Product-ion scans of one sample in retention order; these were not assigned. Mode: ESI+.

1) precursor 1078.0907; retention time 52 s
LARGE [>20%]: m/z 157.0845
MEDIUM [5-20%]: m/z 253.1064	309.9457	436.7542	483.1559	681.8430	810.3801	845.3915	857.7161	858.2758	924.3948	927.4411	930.1039	947.7657	963.6094	986.2049	1057.9241

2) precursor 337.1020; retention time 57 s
LARGE [>20%]: m/z 173.8879	183.1118	198.1824	236.9148	240.2381	244.9906	256.1141	285.2606	290.8444	313.1886	313.9710	317.2275	335.1210	335.2223	337.1043
MEDIUM [5-20%]: m/z 108.9127	319.9167	321.0391	335.0104

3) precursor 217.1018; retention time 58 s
LARGE [>20%]: m/z 180.1451	184.1177	215.1928	217.1001
MEDIUM [5-20%]: m/z 170.0849	202.0396

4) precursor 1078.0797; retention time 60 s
LARGE [>20%]: m/z 157.0840	190.9834	396.8985	607.2512	667.2400	816.3003	823.9266	978.8493	1050.0602
MEDIUM [5-20%]: m/z 196.9820	413.1280	574.4290	756.0352	783.7072	845.7503	920.1696	1007.9371

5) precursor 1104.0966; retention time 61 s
LARGE [>20%]: m/z 116.8497	183.0982	184.0972	647.6942	648.8395	740.8326	764.8220	794.2114	816.6754	846.8964	915.8394	921.9995	943.9701	945.0095	999.2229	1011.9089	1062.9921
MEDIUM [5-20%]: m/z 187.8142	196.1810	820.6959
SMALL [<5%]: m/z 647.6132

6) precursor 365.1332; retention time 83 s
LARGE [>20%]: m/z 365.1335
MEDIUM [5-20%]: m/z 84.0099	158.9256	160.9569	177.9265	195.0954	213.0461	233.1888	239.0916	244.1934	257.1661	277.8696	306.2808	313.9002	325.1889	341.1398	360.2665

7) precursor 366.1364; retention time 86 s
LARGE [>20%]: m/z 279.1685	282.9925	321.9275	328.1820	332.3343	337.8723	366.1359
MEDIUM [5-20%]: m/z 309.3574	323.2180	361.7225
SMALL [<5%]: m/z 182.7967	209.9577

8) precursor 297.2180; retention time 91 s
LARGE [>20%]: m/z 183.1440	211.0609	215.1898	239.2241	255.1307	257.2496	258.2596	275.8794	276.2828
MEDIUM [5-20%]: m/z 127.1423

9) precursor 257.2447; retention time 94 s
LARGE [>20%]: m/z 109.0997	119.0850	177.1656	239.1596	240.1517	246.8539	255.1196	257.2481
MEDIUM [5-20%]: m/z 208.0214	219.0788	219.2055	237.2060	241.1459	255.1499
SMALL [<5%]: m/z 249.8273

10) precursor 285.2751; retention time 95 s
LARGE [>20%]: m/z 190.9339	195.1761	214.1894	220.9562	246.9007	251.2070	279.9838	283.2604	285.2757
MEDIUM [5-20%]: m/z 225.2251	250.0632	263.0048	267.1461	267.9013

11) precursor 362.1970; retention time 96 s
LARGE [>20%]: m/z 163.0698	228.1078	235.0527	239.2425	271.0706	284.9109	318.0609	322.2275	324.1669	347.2213

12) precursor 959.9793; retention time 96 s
LARGE [>20%]: m/z 250.9103	357.0812	545.8568	574.4287	623.0173	671.1630	706.0225	723.5450	825.9957	933.5178
MEDIUM [5-20%]: m/z 244.0596	386.1354	494.3140

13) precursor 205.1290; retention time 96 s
LARGE [>20%]: m/z 97.0669	188.0710
MEDIUM [5-20%]: m/z 189.0725

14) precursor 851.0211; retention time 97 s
LARGE [>20%]: m/z 254.1015	312.8079	328.9069	641.1208	655.6558	675.9721	699.5590	704.9705	781.1736	807.9993	808.9921	834.1556	839.1757	848.8784	851.0253
MEDIUM [5-20%]: m/z 578.5241	636.9750	648.8647	676.9557	812.8518

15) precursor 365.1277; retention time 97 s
LARGE [>20%]: m/z 365.1321
MEDIUM [5-20%]: m/z 173.9770	205.0123	272.7970	278.1318	281.1873	299.2645	319.9877	335.2397
SMALL [<5%]: m/z 245.2646	357.1341

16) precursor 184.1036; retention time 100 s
LARGE [>20%]: m/z 99.1112	114.9557	141.9605	147.0788	159.9487	161.9738
MEDIUM [5-20%]: m/z 115.9866	126.9652	141.9041	142.0109	142.1034
SMALL [<5%]: m/z 97.1004

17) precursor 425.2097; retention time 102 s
LARGE [>20%]: m/z 107.0431	124.0532	154.9094	225.1119	232.9461	273.1032	291.0992	303.8687	310.9421	335.0835	354.1993	365.1797	420.2508	425.2138
MEDIUM [5-20%]: m/z 187.0080	289.0551

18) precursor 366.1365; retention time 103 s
LARGE [>20%]: m/z 172.1105	178.9637	219.2587	238.0775	245.7764	275.2949	276.8756	290.9940	319.1591	321.8886	335.9147	342.1557	347.6559	364.2409

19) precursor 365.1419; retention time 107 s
LARGE [>20%]: m/z 114.8447	221.0274	225.1895	233.0706	233.8400	305.9190	337.0390	361.7796

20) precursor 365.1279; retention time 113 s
LARGE [>20%]: m/z 155.0827	291.0038	323.1536	362.1695
MEDIUM [5-20%]: m/z 233.7455

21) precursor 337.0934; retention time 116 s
LARGE [>20%]: m/z 285.2168	308.7206	320.0590	320.2264	335.2653	337.0971
MEDIUM [5-20%]: m/z 335.1232

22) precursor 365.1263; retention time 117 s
LARGE [>20%]: m/z 153.1283	199.0434	300.9438	303.0259	310.8400	336.0530	341.8021	354.3001	361.7757	363.2726
MEDIUM [5-20%]: m/z 218.9285

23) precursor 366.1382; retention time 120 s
LARGE [>20%]: m/z 159.1065	174.9920	243.7616	305.9886	323.2181	327.2238	366.1360
MEDIUM [5-20%]: m/z 296.1636

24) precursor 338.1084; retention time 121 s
LARGE [>20%]: m/z 100.0785	117.0672	130.8450	172.8920	197.2169	222.9846	244.9937	272.8366	284.2966	321.3244	324.2065	331.2107	335.0541	336.1479	338.1035
MEDIUM [5-20%]: m/z 115.0047	330.1502

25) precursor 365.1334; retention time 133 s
LARGE [>20%]: m/z 179.0247	281.1239	365.1328

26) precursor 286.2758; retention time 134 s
LARGE [>20%]: m/z 102.8895	103.0773	111.1234	159.9007	173.1564	184.9558	188.1746	193.9934	212.1031	220.8971	235.2023	238.0803	266.9640	267.1559
MEDIUM [5-20%]: m/z 233.8581

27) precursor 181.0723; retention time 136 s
LARGE [>20%]: m/z 97.9652	122.1495	123.0774	128.9405	139.9615	141.9569	142.9554	155.1520
MEDIUM [5-20%]: m/z 157.9811

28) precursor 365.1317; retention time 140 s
LARGE [>20%]: m/z 227.1560	285.9703	305.2683	341.2357	359.2513
MEDIUM [5-20%]: m/z 248.0279

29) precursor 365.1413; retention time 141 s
LARGE [>20%]: m/z 365.1363
MEDIUM [5-20%]: m/z 97.1023	141.8211	153.1308	177.0516	200.7826	204.8615	221.1872	285.2202	322.2706	325.3076	326.9934	345.2365	363.3143

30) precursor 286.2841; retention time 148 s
LARGE [>20%]: m/z 108.0005	120.9842	139.1106	139.9923	201.1831	209.1998	225.0996	233.2374	244.9934	247.0694	265.0518	267.2598	284.2862
MEDIUM [5-20%]: m/z 141.0871

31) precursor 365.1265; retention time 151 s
LARGE [>20%]: m/z 242.0647	265.1460	273.1128	282.8654	283.1299	301.3410	323.1107	323.2073	331.9572	347.9822	348.8515

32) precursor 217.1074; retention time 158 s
LARGE [>20%]: m/z 126.9763	144.9767	181.1214	194.9538	199.1305	200.9716	205.9597	215.0935	217.1058
MEDIUM [5-20%]: m/z 141.0849

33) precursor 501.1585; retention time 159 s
LARGE [>20%]: m/z 243.0597	251.0683	261.8893	314.2002	317.0042	325.2554	365.1262	369.1419	387.2396	389.1022	424.8654	442.3921	483.2349	499.1853	501.1603
MEDIUM [5-20%]: m/z 233.0705	343.6555	408.2518	408.3242

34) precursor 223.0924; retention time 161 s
LARGE [>20%]: m/z 141.9562	162.9428	201.1465	207.1353	221.0866	223.0961
MEDIUM [5-20%]: m/z 80.9839	126.0696	130.9998	147.1753	206.1339	209.7761	217.0126
SMALL [<5%]: m/z 184.9612

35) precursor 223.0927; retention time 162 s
LARGE [>20%]: m/z 124.9524	135.0860	141.9574	158.2013	178.1177	187.9833	189.1175	193.1154	197.0127	200.0582	211.0578	212.0885	221.0861	223.0952
MEDIUM [5-20%]: m/z 119.0871	207.1007

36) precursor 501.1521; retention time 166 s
LARGE [>20%]: m/z 113.8932	138.8995	262.0471	298.8516	299.2474	303.0848	312.1257	365.1489	371.0717	373.0257	465.1494	501.1541
MEDIUM [5-20%]: m/z 108.0524	257.0450	406.1392	499.1674

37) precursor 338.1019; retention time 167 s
LARGE [>20%]: m/z 167.0332	189.0931	222.9876	239.1995	274.8885	285.2975	295.2018	296.0300	297.0685	297.1337	313.9956	320.2870	321.2280	323.1679	325.8427	327.9658	336.1843	336.2354	338.1025
MEDIUM [5-20%]: m/z 191.0990

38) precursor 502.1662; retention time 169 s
LARGE [>20%]: m/z 137.0607	207.1009	240.0190	241.1489	245.1525	251.1250	283.1232	291.1533	318.0823	337.0425	345.6766	351.7721	352.6760	359.0702	381.0915	387.6509	388.0977	390.4067	393.1170	425.1280	472.7913	500.1685	502.1663
MEDIUM [5-20%]: m/z 274.0872	296.1498	334.0092

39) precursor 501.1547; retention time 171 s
LARGE [>20%]: m/z 501.1602
MEDIUM [5-20%]: m/z 161.0606	170.0512	170.9998	217.0420	236.2903	239.1319	246.0446	249.1514	267.1657	268.1165	269.1212	281.1337	283.1534	285.1194	287.1765	289.1294	309.1790	330.3781	332.2148	338.1213	341.1916	369.1419	384.0775	405.0891	461.1360	476.9377	499.1987

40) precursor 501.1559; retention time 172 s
LARGE [>20%]: m/z 501.1568
MEDIUM [5-20%]: m/z 153.0150	173.7986	188.0872	206.0539	213.9885	218.0518	229.0648	233.0796	241.1335	257.1407	271.0903	281.1507	283.1433	296.1156	340.2253	342.2437	355.1660	370.7151	400.1409	407.1306	436.1390	437.8782	459.3468	471.5759	480.0767	498.6517	499.1880

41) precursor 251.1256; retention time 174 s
LARGE [>20%]: m/z 109.0643	143.0729	147.0835	169.1362	171.7945	174.0874	176.9854	237.8194	249.1450	251.1258
MEDIUM [5-20%]: m/z 199.0715	209.9376	233.7333

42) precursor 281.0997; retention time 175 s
LARGE [>20%]: m/z 96.0442	110.9746	123.0775	124.8503	127.0325	130.9999	155.0580	187.0406	197.0828	199.0773	205.0952	216.9834	219.0965	221.0689	222.9966	229.2909	234.0409	235.0987	236.0946	240.0623	245.0124	259.0658	265.1332	266.1453	271.0479	279.1189
MEDIUM [5-20%]: m/z 111.0417	219.0670

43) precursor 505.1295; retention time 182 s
LARGE [>20%]: m/z 151.0370	152.0440	199.0996	224.0439	241.9686	269.8824	282.0993	283.1514	335.1122	342.1516	372.2227	395.0609	407.1907	424.1436	428.8128	462.0637	502.1110	503.2980	505.1345
MEDIUM [5-20%]: m/z 246.1288	283.1968	295.1060	302.2468	413.2617	462.1664	464.9218	503.1552

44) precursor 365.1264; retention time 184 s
LARGE [>20%]: m/z 153.0569	155.0579	163.0317	173.1197	184.9721	191.0330	211.0812	215.1869	234.1169	235.0917	265.1104	268.0839	279.1586	303.0155	303.1229	309.1579	309.2034	317.1672	325.0276	341.6806	345.1329	345.1957	349.1341	362.2452	363.1403

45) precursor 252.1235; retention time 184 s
LARGE [>20%]: m/z 105.0753	120.0796	166.0904	175.1236	187.9480	193.1239	195.9666	210.0761	211.0956	212.0307	215.1431	219.0993	223.0500	227.9516	235.0955	241.0748

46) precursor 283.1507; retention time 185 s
LARGE [>20%]: m/z 281.1403	283.1488
MEDIUM [5-20%]: m/z 113.0431	113.8401	117.0844	146.9581	167.1438	172.0582	173.1276	181.1643	207.0953	209.0792	219.2703	223.0768	227.0810	237.0190	239.2304	243.0784	243.2274	251.0179	260.9207	263.2697	264.0854	264.1262	265.1446	266.1193	266.1615	267.1593

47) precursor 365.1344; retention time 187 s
LARGE [>20%]: m/z 113.0641	159.0687	167.0705	182.0493	194.1347	208.0873	237.2701	250.0285	265.1555	333.1366	346.1317	350.2355	363.1395	365.1337
MEDIUM [5-20%]: m/z 157.1017	161.0579	221.0745	234.1205	237.0862	255.0511	255.1211	324.0664	345.1290	347.8037	349.1748	362.2450	363.1925	363.1978

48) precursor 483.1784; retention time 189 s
LARGE [>20%]: m/z 114.0143	128.0169	164.8053	167.0615	168.0714	174.1294	181.0486	191.0771	199.0631	207.0708	241.0933	257.1344	265.0909	274.0939	275.9356	277.1437	279.0888	279.1520	283.1400	285.1162	290.1523	301.0888	311.1770	316.1224	359.1117	435.1919	479.3357	481.1353

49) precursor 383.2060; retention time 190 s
LARGE [>20%]: m/z 151.1423	183.0498	195.0900	204.1812	207.0981	211.0378	243.1032	275.1559	289.1429	302.1396	309.0985	335.1670	344.1021	356.4012	365.2045	367.0836	367.2781	373.7103	381.1781	381.2050	383.2054
MEDIUM [5-20%]: m/z 270.7923	313.2061	331.0911	364.6965	366.2032

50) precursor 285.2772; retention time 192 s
LARGE [>20%]: m/z 103.0733	115.1093	119.0828	133.0994	134.0403	154.1299	165.0890	177.0940	201.1889	208.1161	220.0844	233.1616	238.0312	241.1366	249.1168	249.1545	250.1734	251.1219	262.0728	281.0373	282.0998	283.1513	285.2751
MEDIUM [5-20%]: m/z 213.0434	217.1152	229.1250	265.1428	267.1201

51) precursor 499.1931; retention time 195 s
LARGE [>20%]: m/z 110.0392	157.0643	158.8680	181.0447	257.1375	283.1499	295.1880	325.0982	358.3048	397.0889	479.1219	496.2012	499.1947
MEDIUM [5-20%]: m/z 183.0766	205.0152	265.1362	271.3033	295.0923	297.1507	337.0443	343.0906	351.1712	374.8076	387.1336	434.1668	483.1865	497.1638	497.2525

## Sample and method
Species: Homo sapiens
MS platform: maXis
Preparation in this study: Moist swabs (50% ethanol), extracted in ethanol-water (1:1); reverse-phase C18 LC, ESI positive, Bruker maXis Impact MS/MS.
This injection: clinical group: healthy; method: electrospray ionization (positive), C18 reverse phase, maXis Impact; extract: ethanol-water (1:1); material: skin swab
Data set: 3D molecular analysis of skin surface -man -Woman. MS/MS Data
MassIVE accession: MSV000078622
